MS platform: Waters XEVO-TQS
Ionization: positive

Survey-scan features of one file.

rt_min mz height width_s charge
0.64 415.350 1.8e7 38 -
0.64 503.047 1.4e7 9 -
0.65 542.606 1.6e7 11 -
0.65 388.720 1.2e7 7 -
0.67 686.819 1.7e7 8 -
0.69 833.138 1.6e7 5 -
0.69 832.882 1.6e7 5 -
0.69 833.778 1.5e7 5 -
0.69 833.458 1.5e7 5 -
0.69 833.906 1.5e7 4 -
0.69 833.522 1.3e7 4 -
0.71 832.754 1.8e7 8 -
0.71 833.202 1.7e7 4 -
0.71 833.970 1.6e7 4 -
0.71 833.714 1.4e7 4 -
0.73 305.692 2.3e7 13 -
0.73 833.074 1.7e7 5 -
0.73 831.410 1.4e7 5 -
0.75 371.244 2.2e7 13 -
0.75 371.308 2.0e7 13 -
0.75 145.195 2.0e7 29 -
0.75 371.180 2.0e7 19 -
0.75 371.372 1.8e7 21 -
0.75 415.414 1.4e7 21 -
0.75 761.131 1.4e7 25 -
0.75 761.195 1.4e7 7 -
0.75 761.259 1.3e7 8 -
0.76 370.924 2.1e7 19 -
0.76 370.860 1.8e7 7 -
0.76 370.796 1.8e7 4 -
0.76 687.075 1.7e7 23 -
0.76 760.619 1.7e7 25 -
0.76 760.811 1.6e7 32 -
0.76 761.067 1.5e7 28 -
0.78 761.003 1.6e7 27 -
0.80 180.599 3.1e7 14 -
0.80 262.864 2.3e7 8 -
0.80 262.800 2.0e7 10 -
0.80 263.184 1.7e7 7 -
0.82 180.535 2.3e7 12 -
